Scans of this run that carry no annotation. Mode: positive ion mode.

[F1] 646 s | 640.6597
196.119 [100]
214.116 [57]
527.225 [41]
427.242 [27]
612.257 [16]
197.156 [14]
528.237 [13]
613.322 [8]
428.272 [7]
186.175 [7]
215.090 [5]
210.186 [5]
314.163 [2]
445.107 [2]
315.189 [2]
444.764 [2]
529.279 [2]
399.281 [2]

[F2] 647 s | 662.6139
549.256 [100]
336.142 [60]
550.248 [34]
449.247 [29]
337.133 [16]
354.215 [8]
551.274 [8]
450.209 [7]
218.193 [6]
236.104 [3]
338.070 [2]
467.317 [2]
535.213 [2]
237.172 [2]
355.148 [2]
562.310 [1]
196.197 [1]

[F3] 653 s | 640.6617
196.139 [100]
214.116 [41]
527.229 [35]
210.153 [31]
427.213 [25]
612.327 [20]
197.121 [15]
513.227 [10]
228.147 [9]
445.152 [9]
215.130 [7]
186.119 [6]
528.281 [6]
428.930 [6]
211.222 [6]
314.159 [5]
613.215 [5]
428.223 [5]

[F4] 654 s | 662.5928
549.222 [100]
336.163 [64]
449.161 [33]
550.217 [27]
655.315 [22]
654.335 [19]
337.206 [18]
535.141 [16]
354.158 [15]
551.335 [12]
350.139 [11]
218.162 [7]
322.073 [6]
219.026 [6]
236.243 [6]
435.175 [6]
536.226 [6]
323.203 [6]

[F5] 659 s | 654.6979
196.109 [100]
210.155 [80]
214.131 [63]
541.271 [50]
228.164 [33]
441.285 [33]
626.267 [23]
197.109 [13]
215.135 [12]
211.088 [11]
427.230 [10]
627.300 [10]
442.252 [9]
542.237 [8]
527.157 [7]
200.138 [6]
445.182 [6]
543.319 [6]

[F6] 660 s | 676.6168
563.272 [100]
336.152 [66]
549.253 [55]
350.166 [42]
564.247 [40]
463.267 [28]
449.242 [17]
337.192 [16]
550.270 [14]
218.218 [10]
351.182 [9]
464.217 [9]
565.279 [8]
368.136 [8]
551.245 [6]
354.203 [5]
450.230 [5]
232.136 [5]

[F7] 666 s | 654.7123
210.149 [100]
196.122 [80]
214.139 [65]
541.257 [33]
228.108 [28]
441.233 [27]
626.314 [26]
527.249 [20]
427.264 [15]
197.133 [11]
528.238 [11]
211.114 [9]
542.184 [6]
459.153 [6]
627.332 [6]
428.249 [6]
542.413 [5]
445.176 [5]

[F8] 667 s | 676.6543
563.248 [100]
336.199 [74]
549.253 [51]
564.256 [37]
350.206 [34]
463.260 [26]
337.208 [16]
550.259 [14]
449.269 [14]
464.223 [11]
218.119 [9]
351.211 [8]
354.182 [6]
232.187 [5]
368.150 [4]
565.277 [4]
355.248 [3]
551.247 [3]

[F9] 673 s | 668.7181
210.172 [100]
228.147 [50]
196.182 [36]
214.129 [30]
555.301 [22]
640.347 [22]
541.267 [18]
441.272 [14]
455.272 [12]
211.169 [11]
459.202 [8]
542.264 [7]
229.163 [7]
556.328 [7]
458.846 [6]
200.123 [5]
442.229 [5]
197.172 [5]

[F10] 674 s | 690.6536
563.284 [100]
350.203 [63]
577.295 [50]
564.260 [33]
336.181 [27]
463.240 [26]
578.271 [19]
351.211 [15]
477.255 [12]
337.138 [7]
368.150 [7]
232.177 [7]
464.209 [6]
565.236 [5]
478.306 [5]
354.125 [3]
579.280 [3]
218.139 [3]

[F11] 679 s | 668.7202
210.141 [100]
228.153 [39]
196.151 [26]
541.325 [19]
211.168 [17]
441.247 [17]
214.139 [13]
640.367 [11]
555.307 [10]
200.219 [6]
542.227 [6]
556.311 [6]
455.152 [6]
442.283 [5]
458.883 [4]
641.358 [4]
413.157 [4]
314.230 [3]

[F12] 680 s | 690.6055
563.282 [100]
350.167 [64]
577.289 [49]
336.113 [31]
564.274 [29]
463.202 [27]
578.284 [18]
351.194 [12]
337.177 [8]
232.109 [8]
477.181 [7]
368.181 [5]
565.215 [4]
477.408 [3]
478.309 [3]
576.333 [3]
464.249 [3]
338.212 [3]

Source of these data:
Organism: Fungi
Mass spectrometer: amaZon X
Preparation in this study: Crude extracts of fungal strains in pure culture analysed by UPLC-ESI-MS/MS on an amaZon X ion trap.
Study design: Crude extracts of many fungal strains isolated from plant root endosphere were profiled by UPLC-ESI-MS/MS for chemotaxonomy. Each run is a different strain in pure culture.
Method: UPLC-ESI-MS/MS, amaZon X
Material: crude extract of pure fungal culture
Setting: root endosphere isolate
Project: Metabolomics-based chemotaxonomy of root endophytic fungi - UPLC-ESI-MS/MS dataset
